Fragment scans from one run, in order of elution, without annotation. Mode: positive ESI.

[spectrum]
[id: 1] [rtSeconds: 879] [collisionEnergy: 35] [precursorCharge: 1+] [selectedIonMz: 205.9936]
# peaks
• 200.988 (100)
• 101.025 (80)
• 199.988 (68)
• 102.022 (51)
• 103.026 (41)
• 119.035 (39)
• 120.033 (37)
• 181.978 (31)
• 182.981 (30)
• 182.978 (30)

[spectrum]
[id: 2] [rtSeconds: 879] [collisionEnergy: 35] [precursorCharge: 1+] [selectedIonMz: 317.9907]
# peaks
• 313.107 (100)
• 290.090 (66)
• 197.992 (56)
• 295.096 (50)
• 197.007 (28)
• 248.044 (24)
• 179.981 (22)
• 178.998 (21)
• 83.901 (16)
• 253.947 (15)

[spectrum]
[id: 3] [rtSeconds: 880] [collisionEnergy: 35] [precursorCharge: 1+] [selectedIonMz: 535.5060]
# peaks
• 133.028 (100)
• 248.021 (57)
• 363.015 (35)
• 230.995 (27)
• 220.818 (26)
• 335.939 (18)
• 415.898 (17)
• 397.885 (16)
• 311.938 (11)
• 220.807 (9)

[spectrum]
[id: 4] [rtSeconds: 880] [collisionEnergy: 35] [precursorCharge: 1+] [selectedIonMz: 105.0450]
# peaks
• 95.050 (100)
• 73.035 (88)
• 56.033 (85)

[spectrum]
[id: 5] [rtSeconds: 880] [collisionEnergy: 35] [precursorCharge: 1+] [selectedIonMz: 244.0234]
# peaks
• 197.992 (100)
• 179.981 (44)
• 100.025 (39)
• 221.008 (15)
• 202.997 (14)
• 118.035 (14)
• 82.014 (12)

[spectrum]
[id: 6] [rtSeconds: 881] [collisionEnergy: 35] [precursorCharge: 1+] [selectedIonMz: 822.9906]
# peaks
• 248.021 (100)
• 133.028 (88)
• 363.015 (60)
• 230.995 (28)
• 478.009 (10)
• 345.989 (10)
• 593.002 (3)
• 460.983 (3)
• 116.001 (2)

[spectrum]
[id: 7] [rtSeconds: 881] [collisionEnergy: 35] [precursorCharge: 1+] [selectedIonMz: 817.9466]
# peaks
• 133.028 (100)
• 248.021 (45)
• 472.876 (32)
• 252.965 (32)
• 465.926 (30)
• 393.894 (28)
• 313.935 (25)
• 270.976 (25)
• 588.844 (24)
• 570.834 (22)

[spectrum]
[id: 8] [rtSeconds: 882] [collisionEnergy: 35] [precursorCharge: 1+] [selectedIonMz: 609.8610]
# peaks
• 311.939 (100)
• 217.233 (96)
• 391.896 (69)
• 390.911 (52)
• 293.929 (44)
• 373.885 (27)
• 355.070 (24)
• 239.096 (23)
• 91.058 (22)
• 379.219 (21)

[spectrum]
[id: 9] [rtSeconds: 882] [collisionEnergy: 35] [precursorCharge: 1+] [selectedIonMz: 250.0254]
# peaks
• 135.024 (100)
• 133.028 (93)
• 165.106 (33)
• 198.010 (33)
• 50.016 (31)
• 102.126 (30)
• 56.073 (29)
• 83.956 (29)
• 212.910 (29)
• 103.945 (29)

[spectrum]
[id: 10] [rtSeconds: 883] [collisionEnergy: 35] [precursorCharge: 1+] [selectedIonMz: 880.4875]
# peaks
• 248.021 (100)
• 133.028 (90)
• 363.016 (32)
• 230.995 (27)
• 593.004 (19)
• 707.998 (18)
• 214.161 (18)
• 214.174 (12)
• 478.010 (12)
• 345.990 (5)

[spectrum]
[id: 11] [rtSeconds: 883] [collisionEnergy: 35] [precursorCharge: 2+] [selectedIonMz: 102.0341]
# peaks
• 79.018 (100)
• 56.966 (94)
• 88.024 (62)
• 60.958 (56)
• 74.061 (36)
• 67.510 (35)
• 76.516 (26)
• 74.097 (26)
• 90.526 (19)
• 58.505 (14)

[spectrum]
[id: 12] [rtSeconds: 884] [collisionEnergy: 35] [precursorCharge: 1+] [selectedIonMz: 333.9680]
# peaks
• 269.926 (100)
• 217.170 (82)
• 288.058 (72)
• 287.936 (70)
• 306.068 (63)
• 177.971 (16)
• 102.120 (16)
• 95.105 (14)

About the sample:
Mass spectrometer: Q Exactive
This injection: dose: 90 nM; material: marine particulate matter on filter; setting: Puget Sound seawater, 8 m depth, summer; method: HILIC positive mode DDA; treatment: 13C7,15N-labelled homarine; latitude and longitude as deposited: 48.15 N, 123.01 W; time: 48 hours
Dataset: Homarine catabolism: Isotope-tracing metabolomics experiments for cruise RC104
